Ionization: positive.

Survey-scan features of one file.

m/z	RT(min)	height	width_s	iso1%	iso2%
870.505	1.92	9.2e5	10	-	-
883.518	1.92	7.4e5	10	77	-
867.602	1.92	7.3e5	10	-	-
899.707	1.92	6.4e5	10	-	-
868.027	1.92	2.7e5	4	-	-
853.724	1.93	1.7e7	10	-	-
874.698	1.93	5.0e6	10	-	-
857.334	1.93	1.3e6	10	-	-
892.740	1.93	8.3e5	10	-	-
893.623	1.93	6.9e5	10	-	-
884.723	1.93	5.6e5	10	-	-
873.384	1.93	5.5e5	10	-	-
865.526	1.93	5.1e5	8	-	-
874.221	1.93	4.7e5	10	-	-
858.450	1.93	3.8e5	10	-	-
865.472	1.93	2.7e5	10	-	-
869.427	1.93	2.0e5	4	-	-
874.783	1.95	1.5e7	10	57	-
868.540	1.95	5.6e6	10	-	-
860.769	1.95	2.3e6	10	62	-
865.670	1.95	1.8e6	10	-	-
882.335	1.95	1.0e6	10	33	-
872.291	1.95	7.5e5	10	47	-
893.343	1.95	7.5e5	10	-	-
890.724	1.95	6.4e5	9	-	-
852.518	1.95	4.2e5	10	62	-
857.483	1.95	3.8e5	9	-	-
868.317	1.95	3.1e5	10	-	-
893.574	1.95	2.6e5	4	-	-
872.768	1.96	2.1e7	10	-	-
876.799	1.96	1.6e7	10	57	-
887.401	1.96	4.8e6	10	-	-
898.784	1.96	4.2e6	10	-	-
854.257	1.96	4.0e6	10	-	-
894.703	1.96	2.7e6	10	-	-
856.256	1.96	1.6e6	10	-	-
854.676	1.96	5.2e5	9	-	-
892.600	1.96	4.2e5	10	-	-
898.539	1.96	3.2e5	9	-	-
871.560	1.96	3.1e5	10	-	-
851.788	1.97	9.2e6	10	-	-
884.774	1.97	3.2e6	10	-	-
891.683	1.97	1.8e6	10	-	-
875.514	1.97	3.1e5	6	-	-
881.755	1.98	1.6e7	10	-	-
879.738	1.98	1.4e7	10	-	-
889.670	1.98	2.3e6	10	-	-
897.728	1.98	2.1e6	10	-	-
874.422	1.98	6.2e5	8	-	-
863.558	1.98	3.7e5	10	85	-
875.313	1.99	3.5e7	10	-	-
876.715	1.99	5.0e6	10	-	-
850.703	1.99	3.8e6	10	-	-
895.712	1.99	2.6e6	10	46	-
892.689	1.99	1.9e6	10	-	-
863.305	1.99	1.7e6	10	33	-
896.467	1.99	9.5e5	10	54	-
887.670	1.99	9.5e5	10	55	-
854.304	1.99	6.3e5	10	77	-
894.627	1.99	4.9e5	10	-	-
882.714	1.99	4.2e5	6	-	-
872.231	1.99	2.5e5	8	-	-
877.724	2.01	2.0e7	10	-	-
893.698	2.01	4.8e6	10	-	-
880.308	2.01	1.8e6	10	-	-
857.697	2.01	1.1e6	10	-	-
882.514	2.01	9.9e5	10	-	-
874.197	2.01	6.6e5	10	-	-
889.804	2.01	6.5e5	10	-	-
853.671	2.01	5.9e5	10	-	-
857.257	2.01	5.4e5	10	-	-
859.711	2.01	4.7e5	10	-	-
860.410	2.01	3.2e5	10	-	-
878.301	2.02	2.2e7	10	-	-
866.540	2.02	1.2e7	10	49	-
867.682	2.02	4.0e6	10	-	-
869.695	2.02	3.5e6	10	-	-
885.781	2.02	1.7e6	10	-	-
894.274	2.02	1.6e6	10	39	-
863.713	2.02	1.0e6	10	-	-
884.235	2.02	9.1e5	10	-	-
862.508	2.02	6.6e5	10	-	-
886.739	2.02	5.4e5	10	-	-
856.691	2.02	5.3e5	10	-	-
860.357	2.02	4.7e5	10	-	-
859.537	2.02	4.2e5	10	-	-
872.468	2.02	3.8e5	9	-	-
858.598	2.02	3.1e5	10	-	-
855.591	2.02	2.8e5	6	-	-
872.681	2.02	2.6e5	4	-	-
850.270	2.03	1.9e6	10	-	-
872.718	2.03	1.8e6	10	-	-
890.817	2.03	1.2e6	10	-	-
895.366	2.03	1.1e6	10	-	-
881.592	2.03	6.3e5	10	-	-
858.514	2.03	3.5e5	10	-	-
860.298	2.03	3.1e5	10	-	-
909.658	2.08	1.3e5	9	-	-
926.895	2.09	1.3e5	9	58	-
933.030	2.09	1.3e5	9	117	-
905.501	2.10	1.9e5	9	-	-
920.598	2.10	1.6e5	9	-	-
912.561	2.10	1.5e5	9	-	-
925.997	2.11	1.3e5	9	-	-
915.778	2.11	1.2e5	6	-	-
904.335	2.11	1.2e5	7	-	-
928.498	2.12	3.2e5	7	-	-
917.480	2.12	1.9e5	8	-	-
910.714	2.14	1.9e5	6	-	-
920.371	2.15	1.2e5	8	-	-
906.678	2.16	2.5e5	5	-	-
936.510	2.16	1.3e5	8	-	-
933.464	2.16	1.3e5	6	-	-
921.482	2.18	1.4e5	5	-	-
937.580	2.18	1.2e5	8	-	-
965.476	2.22	1.4e5	9	-	-
962.818	2.27	1.3e5	9	-	-
985.902	2.28	1.1e5	9	-	-
1000.430	2.42	1.4e5	9	-	-
1025.541	2.45	1.5e5	9	52	-
1012.385	2.46	2.0e5	9	-	-
1007.440	2.47	1.6e5	9	-	-
1009.912	2.47	1.2e5	9	-	-
1041.422	2.51	2.0e5	9	-	-
1042.416	2.52	3.2e5	9	45	52
1055.292	2.55	1.2e5	9	-	-
1083.548	2.57	1.3e5	9	-	-
1075.712	2.58	2.3e5	9	-	-
1068.583	2.58	1.3e5	9	-	-
1095.571	2.59	1.2e5	9	-	-
1072.469	2.65	1.7e5	9	-	-
1076.453	2.66	1.5e5	9	-	-
1053.369	2.66	1.2e5	9	-	-
1074.447	2.67	9.5e5	9	-	-
1099.615	2.67	5.4e5	9	-	-
1075.582	2.67	1.2e5	9	-	-
1094.567	2.68	3.7e5	9	-	-
1074.519	2.68	2.5e5	9	-	-
